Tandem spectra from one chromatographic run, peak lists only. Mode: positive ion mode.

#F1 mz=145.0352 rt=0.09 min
mz,intensity
56.965,53
84.960,999
85.963,25
97.008,69
102.970,317
104.009,13
118.967,14
120.981,222
121.966,95
122.019,802
134.013,26
135.008,14
138.992,39
145.035,15

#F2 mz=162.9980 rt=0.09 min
mz,intensity
55.935,28
80.945,108
84.960,408
90.948,23
98.955,46
102.970,151
105.034,34
115.970,31
116.966,486
117.980,13
119.975,12
120.981,98
134.012,42
135.008,11
136.953,13
138.034,12
138.986,34
139.982,999
140.030,187
140.982,53
143.997,30

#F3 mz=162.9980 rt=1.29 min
mz,intensity
55.935,12
80.945,105
84.960,436
98.956,47
102.970,134
105.034,37
115.970,39
116.966,496
117.966,32
120.981,94
122.019,11
134.013,31
135.008,15
138.986,43
139.982,999
140.030,195
140.982,56
143.997,26

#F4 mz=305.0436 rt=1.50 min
mz,intensity
84.081,42
88.012,35
169.073,83
180.889,38
238.039,76
253.882,69
256.049,58
264.018,732
282.028,999

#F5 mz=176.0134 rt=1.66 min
mz,intensity
55.935,336
72.937,41
88.968,181
90.948,47
97.008,171
105.935,39
106.979,52
106.992,264
107.951,40
114.971,76
125.003,758
125.961,198
128.951,962
135.945,512
144.966,49
146.961,999
148.018,30
153.956,406
158.003,132
158.961,107
166.029,50
176.013,128

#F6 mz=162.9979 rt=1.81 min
mz,intensity
55.935,12
56.965,13
80.945,116
84.960,426
98.956,47
102.970,141
105.034,32
115.970,41
116.002,14
116.966,519
116.997,13
117.966,14
117.980,13
120.981,90
134.013,34
135.008,36
138.986,42
139.982,999
140.030,220
140.983,41
143.997,27

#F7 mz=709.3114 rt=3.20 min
mz,intensity
126.091,27
299.138,36
301.153,27
303.168,26
315.167,29
330.181,34
343.165,81
359.159,193
361.176,27
377.171,999
378.173,99
424.222,87
466.232,379
467.239,65
484.245,283
502.254,799
503.259,130
591.316,188
592.321,30
609.327,303
610.331,32
627.335,28

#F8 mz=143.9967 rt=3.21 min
mz,intensity
55.055,16
56.965,131
70.013,44
79.018,372
84.960,999
88.023,342
97.008,53
97.028,28
97.101,20
102.970,336
116.002,18
120.023,78
120.981,219
121.966,90
122.019,445
125.986,14
132.044,13
134.013,50
138.991,30
143.997,25

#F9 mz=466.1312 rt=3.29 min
mz,intensity
81.070,12
86.096,13
99.080,11
107.085,12
200.059,33
218.050,21
236.060,119
238.075,11
254.070,471
272.081,63
317.155,13
343.132,300
344.136,26
361.143,999
362.147,98
379.154,424
380.158,44
384.158,10
393.280,11
443.115,38

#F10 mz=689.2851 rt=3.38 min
mz,intensity
51.978,49
70.065,310
86.096,47
134.875,48
175.048,48
180.102,95
213.123,999
275.715,52
303.170,47
343.165,186
344.173,367
397.263,53
466.235,210
591.316,612

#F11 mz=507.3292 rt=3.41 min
mz,intensity
70.065,11
81.070,8
84.081,6
86.096,7
105.070,6
107.085,7
109.101,8
140.068,10
149.096,6
343.061,5
457.214,7
489.288,6
490.824,6
507.330,999

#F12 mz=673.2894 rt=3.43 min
mz,intensity
70.065,12
164.070,11
213.123,15
271.143,32
285.158,56
325.153,11
343.123,12
343.165,344
344.173,999
345.176,85
469.259,76
548.206,89
673.290,307

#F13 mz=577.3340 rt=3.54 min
mz,intensity
60.916,56
63.084,53
81.070,60
140.068,99
164.210,66
236.051,62
249.160,104
270.042,64
332.792,73
341.745,73
569.797,71
577.337,999

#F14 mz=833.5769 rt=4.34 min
mz,intensity
95.085,43
157.101,43
159.117,33
225.164,28
307.242,37
311.203,33
317.229,25
325.252,29
335.236,151
343.262,39
353.248,784
353.279,28
354.252,41
355.263,123
356.265,32
371.258,999
372.262,134
373.273,82
389.268,202
407.278,46
467.331,26
772.759,24

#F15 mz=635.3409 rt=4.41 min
mz,intensity
75.888,11
81.895,12
136.947,12
140.068,66
148.073,125
182.031,14
202.084,294
204.063,94
206.079,145
228.123,14
253.156,13
327.168,139
331.162,999
332.165,76
425.164,12
452.252,18
467.331,94
485.337,70
503.349,14
617.373,25
635.345,71

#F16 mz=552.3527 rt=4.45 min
mz,intensity
85.028,270
107.085,109
127.039,111
133.101,90
135.117,100
145.102,102
147.117,98
161.132,96
162.076,124
180.102,108
337.251,110
355.264,338
372.289,999
373.284,95
390.298,804
465.252,139
499.306,106
507.300,99
516.329,104
517.317,94
534.343,576
552.349,804

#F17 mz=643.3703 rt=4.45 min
mz,intensity
55.055,14
83.086,38
126.091,54
140.069,13
150.091,36
180.102,123
210.113,999
211.116,67
287.139,36
288.147,14
303.170,56
319.165,17
335.196,479
336.199,47
361.176,49
362.181,10
486.260,63

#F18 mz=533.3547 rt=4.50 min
mz,intensity
83.086,17
107.085,16
133.101,19
149.097,20
156.154,17
210.249,19
344.222,27
362.232,193
372.287,27
411.221,23
429.229,75
447.241,35
455.216,22
463.239,29
464.240,23
465.253,122
467.325,23
481.246,21
483.261,30
497.336,85
515.348,999
516.355,114

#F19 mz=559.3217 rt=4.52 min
mz,intensity
51.069,48
52.054,53
140.068,271
159.866,63
173.158,82
180.102,73
219.774,71
368.206,81
467.274,154
521.943,76
559.324,999

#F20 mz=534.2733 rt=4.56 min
mz,intensity
72.062,16
81.070,22
95.085,23
105.070,17
123.117,16
140.068,100
240.995,18
407.298,18
411.221,143
412.281,24
429.230,435
430.232,33
444.314,17
447.241,782
448.243,80
465.252,355
466.255,27
483.260,111
493.246,197
511.257,999
512.259,102
529.266,27

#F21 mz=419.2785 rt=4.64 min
mz,intensity
81.070,260
93.070,145
95.085,236
107.085,301
109.101,117
111.080,102
119.085,372
121.101,230
133.101,227
145.101,217
151.112,95
157.101,105
159.116,144
171.116,252
277.179,249
341.247,106
355.267,102
365.246,624
383.258,999
401.269,774
402.271,106
419.282,963

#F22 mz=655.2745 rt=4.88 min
mz,intensity
50.075,44
133.984,50
183.833,62
199.101,51
203.872,48
236.128,538
237.131,372
306.758,66
314.156,59
362.217,73
655.276,999

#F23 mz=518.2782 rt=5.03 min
mz,intensity
81.070,25
93.070,24
95.085,37
107.085,26
115.039,21
135.116,23
210.226,25
214.093,23
395.228,78
413.236,355
414.238,33
431.247,504
432.250,49
449.257,999
450.259,151
467.267,842
468.270,102
477.252,33
479.907,28
495.264,234
496.263,36
499.344,31

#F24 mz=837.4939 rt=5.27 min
mz,intensity
125.855,33
147.117,49
159.116,59
170.091,33
225.082,34
337.247,36
355.264,266
356.263,44
373.273,323
409.183,140
411.197,430
412.201,48
416.301,33
427.191,273
429.208,140
443.189,52
445.203,999
446.210,59
463.214,119
538.949,38
833.795,35
837.490,169

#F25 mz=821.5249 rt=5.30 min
mz,intensity
413.266,41
414.270,13
429.230,212
430.235,89
445.204,15
447.241,999
448.245,303
449.248,70
465.252,34
470.253,27
821.521,73

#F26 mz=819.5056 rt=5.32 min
mz,intensity
51.902,15
60.922,16
91.931,18
207.963,20
429.230,187
430.236,26
447.241,999
448.246,101
470.252,21
620.769,22
819.508,72

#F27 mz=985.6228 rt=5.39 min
mz,intensity
100.083,37
207.241,44
229.893,45
238.890,44
272.966,44
345.180,66
470.266,92
490.329,56
498.290,43
532.341,96
550.352,999
551.357,78
568.363,183
595.346,302
625.653,46
675.436,490
693.447,328
694.460,46
730.268,47

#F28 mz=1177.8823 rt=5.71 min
mz,intensity
81.070,22
121.101,18
135.117,34
147.117,19
149.132,24
161.132,25
175.148,27
189.164,21
195.138,37
203.179,19
215.179,46
221.154,34
229.195,22
243.210,30
247.169,29
261.184,20
275.200,21
321.257,38
339.268,104
357.279,999
358.282,109
375.289,67

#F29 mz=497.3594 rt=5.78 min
mz,intensity
64.989,54
69.071,44
95.085,120
97.064,50
102.055,49
107.085,74
124.888,54
127.008,59
149.096,110
274.758,57
329.245,70
497.358,999

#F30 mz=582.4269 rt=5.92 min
mz,intensity
54.909,15
55.055,26
55.081,17
65.014,15
126.091,33
193.134,127
250.091,19
421.324,33
422.305,174
439.332,999
440.333,126
457.343,160
545.630,21
564.419,148

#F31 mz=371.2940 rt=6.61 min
mz,intensity
81.070,232
93.070,89
95.085,310
107.085,114
109.101,103
119.086,109
121.101,277
135.117,203
147.117,100
149.096,72
149.133,306
159.117,182
161.132,186
189.164,116
201.164,198
215.180,189
229.195,103
235.169,86
261.185,98
321.255,81
339.268,202
371.297,999

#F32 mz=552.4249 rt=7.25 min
mz,intensity
145.101,41
197.080,26
209.132,40
213.165,31
319.242,29
337.251,49
355.263,999
356.267,115
373.275,133
487.370,29

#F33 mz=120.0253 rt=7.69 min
mz,intensity
57.050,451
58.066,410
60.045,849
72.937,507
88.004,861
88.023,793
97.009,956
97.028,538
102.092,678
108.096,416
111.057,466
113.964,999

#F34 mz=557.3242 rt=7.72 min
mz,intensity
87.044,41
117.941,32
363.251,33
448.071,33
455.247,280
456.257,60
457.260,999
458.264,142
475.272,77
491.263,58
493.281,138
498.291,61

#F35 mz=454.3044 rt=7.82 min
mz,intensity
58.089,794
65.931,997
148.112,815
224.993,999

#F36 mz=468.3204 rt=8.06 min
mz,intensity
172.049,63
173.057,26
187.036,18
213.089,26
319.223,6
319.260,150
320.263,14
468.321,999

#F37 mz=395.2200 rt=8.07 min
mz,intensity
116.972,297
131.000,179
145.015,164
158.995,223
167.036,101
173.011,538
174.990,543
177.005,488
181.052,167
185.011,89
187.026,254
189.005,806
191.021,227
199.027,96
203.021,221
209.083,242
227.059,90
313.166,280
331.177,999
349.187,676
354.194,80
367.198,172

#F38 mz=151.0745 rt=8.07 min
mz,intensity
67.935,17
69.994,21
78.999,69
87.004,121
88.004,999
96.009,26
97.010,859
106.015,57
109.076,32
110.071,29
111.020,279
113.964,25
115.964,183
116.972,38
123.081,15
126.972,20
133.975,108
134.071,23
138.980,96
151.075,61

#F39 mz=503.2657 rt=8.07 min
mz,intensity
77.962,54
181.052,142
189.005,83
213.042,234
217.037,336
227.057,295
231.052,136
273.956,75
277.072,261
289.070,66
295.119,149
351.183,318
353.199,148
503.265,999

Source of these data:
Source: Rattus norvegicus
Mass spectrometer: maXis
This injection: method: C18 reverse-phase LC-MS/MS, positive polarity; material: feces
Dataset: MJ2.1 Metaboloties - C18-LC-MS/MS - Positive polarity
